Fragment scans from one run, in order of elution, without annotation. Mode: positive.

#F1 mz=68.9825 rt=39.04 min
{41.0389 100 | 65.9638 44 | 41.1246 30 | 68.9836 21}

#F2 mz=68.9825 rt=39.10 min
{41.0395 100 | 40.4944 40 | 41.0210 22 | 42.0337 12 | 40.5067 7}

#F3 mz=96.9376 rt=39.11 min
{55.9456 100 | 43.0188 14 | 69.0316 10 | 54.9371 6 | 79.0525 4}

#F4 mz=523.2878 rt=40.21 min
{347.2549 100 | 523.2852 67 | 329.2416 23 | 348.2563 15 | 217.0336 8 | 285.1819 6 | 123.0795 6 | 461.0679 6 | 331.1861 5 | 492.2086 5 | 199.0199 4 | 284.0531 4 | 461.2013 4 | 121.0486 3 | 143.0838 3 | 329.1120 3 | 464.7965 3 | 471.2174 3 | 289.1457 2 | 431.8051 2 | 363.1725 2 | 174.9664 2 | 393.0222 2 | 347.9428 2 | 372.9662 2 | 434.2997 2 | 349.3625 2 | 445.3240 2 | 135.1169 1 | 464.0793 1 | 243.1333 1 | 329.3127 1 | 263.0914 1 | 171.0734 1}

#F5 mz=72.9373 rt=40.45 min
{72.9370 100 | 55.9348 71 | 45.0341 11 | 41.0391 7 | 44.9977 3 | 44.0497 2 | 41.0139 2 | 43.0351 2}

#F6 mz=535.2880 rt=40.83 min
{359.2543 100 | 535.2869 44 | 360.2567 14 | 199.0206 6 | 281.0473 3 | 401.2555 3 | 107.0863 3 | 503.1126 3 | 389.1085 3 | 321.8445 2 | 420.2685 2 | 401.2000 2 | 517.3064 2 | 517.2744 2 | 119.0834 2 | 494.7402 2 | 448.8059 2 | 329.0123 2 | 477.1948 2 | 360.2144 2 | 354.2540 2 | 374.8144 1 | 355.0693 1 | 479.1144 1 | 215.0191 1 | 359.3361 1 | 342.1789 1 | 281.8068 1}

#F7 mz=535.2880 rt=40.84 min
{359.2546 100 | 535.2864 48 | 360.2574 17 | 199.0200 8 | 147.0641 4 | 175.0519 4 | 281.0492 4 | 298.1438 3 | 340.9903 3 | 147.0473 2 | 503.1088 2 | 415.0256 2 | 90.0635 2 | 90.9770 2 | 401.0990 2 | 64.9773 2 | 420.1788 2 | 237.0608 2 | 101.1076 2 | 137.0935 2 | 417.7019 1 | 235.0965 1 | 358.2043 1 | 486.0256 1 | 341.2364 1}

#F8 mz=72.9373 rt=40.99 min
{72.9369 100 | 55.9348 96 | 44.0500 16 | 44.9968 5 | 45.0345 4 | 43.0195 4}

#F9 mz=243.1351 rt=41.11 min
{243.1356 100 | 154.8868 54 | 226.0753 52 | 210.1368 49 | 197.8853 46 | 121.1023 42 | 51.9416 39 | 167.1080 37 | 169.9353 32 | 210.8799 31 | 225.1237 24 | 199.9058 22 | 152.9483 18 | 197.1363 15 | 224.9951 14 | 143.8974 12 | 225.1559 10 | 133.0998 8 | 221.7977 7 | 210.9134 5 | 167.1525 3 | 210.2070 3 | 226.1223 2}

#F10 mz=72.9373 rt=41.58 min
{72.9372 100 | 55.9347 52 | 45.0342 15 | 44.9973 3 | 44.0498 2 | 42.0343 1 | 56.0577 1}

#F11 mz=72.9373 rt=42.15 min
{72.9373 100 | 55.9350 57 | 45.0344 19 | 44.0499 9 | 41.0275 6 | 56.1113 2 | 57.0547 1}

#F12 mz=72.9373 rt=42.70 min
{72.9371 100 | 55.9345 69 | 45.0349 11 | 42.0340 6 | 41.0390 5 | 44.9914 2 | 55.0535 1}

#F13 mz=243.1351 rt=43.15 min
{226.0829 100 | 88.9776 99 | 243.1327 83 | 153.8629 79 | 174.8611 58 | 169.8629 55 | 168.8673 30 | 57.0713 24 | 221.1319 23 | 159.9748 21 | 103.9587 15 | 67.9343 13 | 89.0143 10 | 226.1537 4}

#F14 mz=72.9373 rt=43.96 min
{55.9348 100 | 72.9374 98 | 45.0334 16 | 44.0496 11 | 41.0390 10 | 44.9972 4 | 43.0364 4 | 43.0179 4 | 42.0349 3}

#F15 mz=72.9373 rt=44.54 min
{72.9376 100 | 55.9354 65 | 45.0345 16 | 44.0504 10 | 44.9990 5 | 43.0179 5 | 56.3434 2 | 42.0334 2 | 45.2168 1 | 55.0535 1 | 44.0198 1}

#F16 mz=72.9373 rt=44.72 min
{55.9350 100 | 72.9371 79 | 44.9968 11 | 43.0195 6 | 45.0334 5 | 44.0119 5 | 44.0492 3 | 56.3728 1}

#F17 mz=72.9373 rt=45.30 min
{72.9373 100 | 55.9350 82 | 45.0345 8 | 43.0173 7 | 44.0507 6 | 57.0567 6 | 44.9974 5 | 41.0150 1}

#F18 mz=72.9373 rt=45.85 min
{55.9346 100 | 72.9372 90 | 45.0339 24 | 43.0185 11 | 44.9960 5 | 41.0402 3 | 41.0118 3 | 54.9372 2 | 55.9627 2}

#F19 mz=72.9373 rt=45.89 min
{72.9372 100 | 55.9344 55 | 45.0333 13 | 44.9958 6 | 43.0173 4 | 56.0119 2 | 56.0303 1}

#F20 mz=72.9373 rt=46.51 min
{72.9372 100 | 55.9348 83 | 45.0342 17 | 43.0183 14 | 44.0508 7 | 45.0529 6 | 42.0349 4 | 55.8848 2 | 45.0921 1 | 41.0380 1 | 58.0406 1}

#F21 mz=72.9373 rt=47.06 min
{72.9369 100 | 55.9346 55 | 45.0341 14 | 43.0179 5 | 56.2406 2 | 42.0329 1 | 55.9627 1}

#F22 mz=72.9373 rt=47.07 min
{72.9373 100 | 55.9349 60 | 44.0505 10 | 46.0651 9 | 43.0419 9 | 43.0343 6 | 41.0386 5 | 43.0169 4 | 45.0634 4 | 45.0317 4 | 42.0342 3 | 56.3165 2 | 58.6426 1}

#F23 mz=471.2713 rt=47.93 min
{471.2751 100 | 276.1317 61 | 46.0669 22 | 454.3352 17 | 248.0946 15 | 439.2239 11 | 387.1794 10 | 391.0820 9 | 58.0654 9 | 241.1567 8 | 453.2896 8 | 439.8694 7 | 303.8824 7 | 344.2599 6 | 64.9752 5 | 393.8408 5 | 204.1068 5 | 425.8980 5 | 91.0525 4 | 277.1734 4 | 214.9224 4 | 179.0282 4 | 389.3076 4 | 406.7696 3 | 276.3234 3 | 277.3355 3 | 286.1964 2 | 284.0726 2 | 337.2228 2 | 95.0092 2 | 364.7784 2 | 453.3275 1 | 214.9580 1 | 439.2696 1 | 397.1581 1}

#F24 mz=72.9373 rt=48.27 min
{72.9373 100 | 55.9347 92 | 41.0395 11 | 45.0538 8 | 42.0337 8 | 45.0332 5 | 55.0555 4 | 43.0544 4 | 44.0506 3 | 57.4739 3 | 55.9624 2 | 45.0157 1}

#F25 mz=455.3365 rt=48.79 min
{121.1024 100 | 43.0551 88 | 301.2170 87 | 167.1406 85 | 251.1977 80 | 245.2294 76 | 95.0829 75 | 263.2347 73 | 171.1164 63 | 120.0867 61 | 99.0804 59 | 147.1172 59 | 93.0692 57 | 323.2153 56 | 401.3019 56 | 383.2982 54 | 437.3257 53 | 438.3250 52 | 197.1512 52 | 163.1438 52 | 83.0863 51 | 119.0832 50 | 273.2241 50 | 409.8059 47 | 223.1289 47 | 159.0826 43 | 292.2329 43 | 255.1311 43 | 143.0674 42 | 97.1002 42 | 279.2334 41 | 271.2342 40 | 57.0685 34 | 251.8780 33 | 184.0699 33 | 287.1980 32}

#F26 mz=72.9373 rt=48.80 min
{55.9349 100 | 72.9374 91 | 45.0339 24 | 43.0166 10 | 44.0501 10 | 58.0292 4 | 56.3352 1}

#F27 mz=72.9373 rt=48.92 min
{72.9372 100 | 55.9351 84 | 45.0344 10 | 44.0486 7 | 44.9980 6 | 43.0175 6 | 58.0613 5 | 43.9847 4 | 56.5823 1 | 43.0559 1}

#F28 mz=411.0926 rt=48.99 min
{411.0916 100 | 64.9776 7 | 139.0760 6 | 393.3138 6 | 274.8198 5 | 392.8221 5 | 177.0863 4 | 183.1125 4 | 158.0803 3 | 181.0463 3 | 244.8603 3 | 331.8685 3 | 218.0071 3 | 104.1082 3 | 364.7921 3 | 287.8873 2 | 43.0173 2 | 321.1469 2 | 203.1693 2 | 274.0936 2 | 347.2131 2 | 97.0997 2 | 347.2852 2 | 203.0186 2 | 209.1498 2 | 190.0119 2 | 216.9420 2 | 394.3384 1 | 304.3665 1 | 343.8187 1 | 343.1311 1 | 255.0871 1 | 249.0489 1 | 184.0744 1 | 310.8314 1}

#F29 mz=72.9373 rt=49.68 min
{72.9374 100 | 55.9346 31 | 45.0336 29 | 44.0500 21 | 42.0340 10 | 43.9835 6 | 43.0420 5 | 42.9991 4 | 55.0544 4 | 43.0173 3 | 56.3084 3 | 56.0487 2 | 55.0182 1 | 44.9963 1 | 45.0594 1}

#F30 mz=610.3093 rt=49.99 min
{542.3203 100 | 104.1070 42 | 483.2463 20 | 543.3232 17 | 461.2046 5 | 86.0961 2 | 105.1092 1 | 484.2469 1}

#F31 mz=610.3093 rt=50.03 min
{542.3201 100 | 104.1068 31 | 483.2464 21 | 543.3239 17 | 461.2015 5 | 86.0956 2 | 484.2481 2 | 576.2618 2 | 148.1145 1 | 146.9806 1 | 462.2054 1 | 355.0682 1}

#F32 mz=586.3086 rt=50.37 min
{518.3193 100 | 459.2481 25 | 519.3217 21 | 146.9817 13 | 313.2729 7 | 148.1129 3 | 437.1917 3 | 177.1591 3 | 309.1349 2 | 184.0660 2 | 460.2529 2 | 459.1952 2 | 86.0944 2 | 104.1056 2 | 95.0854 2 | 483.1810 2 | 257.2491 2 | 314.9915 2 | 220.9238 2 | 466.9541 1 | 531.0325 1 | 262.0750 1 | 342.3398 1 | 518.1917 1 | 518.2478 1 | 88.9757 1 | 518.9921 1 | 550.3782 1 | 533.3876 1}

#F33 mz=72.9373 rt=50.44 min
{72.9371 100 | 55.9349 78 | 45.0337 14 | 44.0501 8 | 42.0338 7 | 45.0156 5 | 44.9981 3 | 45.5087 2 | 55.0530 2 | 42.9989 1 | 58.0393 1}

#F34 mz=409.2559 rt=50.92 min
{409.2555 100 | 337.2349 59 | 121.0645 15 | 93.0687 12 | 319.2289 11 | 233.1884 10 | 327.2179 10 | 86.0961 10 | 203.1768 10 | 319.7185 9 | 376.8788 9 | 212.8003 8 | 374.2993 8 | 349.2403 8 | 228.9137 7 | 369.1355 7 | 320.2244 7 | 81.0679 7 | 221.0078 7 | 362.7830 6 | 263.9216 5 | 123.0418 5 | 272.7804 5 | 363.3251 5 | 272.9488 4 | 326.8258 4 | 158.0321 4 | 364.0212 3 | 345.2702 3 | 338.2395 3 | 231.2075 3 | 368.7540 3 | 153.1490 2 | 203.0530 2 | 289.1987 2 | 87.9794 2}

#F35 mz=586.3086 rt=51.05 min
{518.3199 100 | 104.1069 52 | 459.2469 29 | 519.3230 14 | 86.0966 5 | 437.2009 5 | 460.2472 3 | 552.7626 2 | 146.9818 2 | 586.2999 1}

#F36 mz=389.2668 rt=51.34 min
{223.0640 100 | 389.2666 99 | 207.0301 67 | 281.0491 64 | 73.0471 35 | 143.1050 35 | 149.0420 29 | 218.0003 20 | 155.9850 20 | 145.0651 20 | 327.8097 17 | 163.1507 15 | 257.1892 15 | 224.0627 14 | 177.0941 14 | 355.2395 13 | 74.0967 13 | 163.0041 13 | 256.0008 13 | 297.7422 13 | 270.8343 13 | 266.9984 11 | 121.0986 10 | 151.0903 10 | 343.2723 10 | 317.2160 10 | 138.9799 9 | 283.2049 8 | 150.8927 8 | 282.0392 7 | 119.0843 7 | 325.2190 6 | 252.8712 6 | 371.3062 6 | 311.2321 6 | 89.0568 6}

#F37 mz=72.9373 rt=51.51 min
{55.9349 100 | 72.9373 97 | 57.0334 9 | 42.0340 7 | 45.0147 5 | 44.0499 5 | 45.0332 4 | 42.9988 3 | 41.0386 3 | 45.2107 2 | 56.0015 1}

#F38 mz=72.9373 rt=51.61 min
{72.9369 100 | 55.9344 50 | 45.0332 21 | 44.0498 14 | 45.0525 9 | 58.0239 8 | 55.9557 3 | 59.5190 2 | 56.2548 1 | 42.9988 1}

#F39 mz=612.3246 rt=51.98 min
{544.3351 100 | 104.1068 35 | 485.2617 19 | 545.3384 14 | 463.2163 4 | 86.0960 2 | 486.2636 2 | 578.2748 1 | 566.2995 1}

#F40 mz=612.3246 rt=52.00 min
{544.3356 100 | 104.1066 33 | 485.2613 18 | 545.3416 15 | 86.0961 5 | 463.2181 4 | 486.2663 1 | 464.2162 1 | 105.1073 1}

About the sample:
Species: Homo sapiens
Acquired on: 6545 Q-TOF LC/MS
Title: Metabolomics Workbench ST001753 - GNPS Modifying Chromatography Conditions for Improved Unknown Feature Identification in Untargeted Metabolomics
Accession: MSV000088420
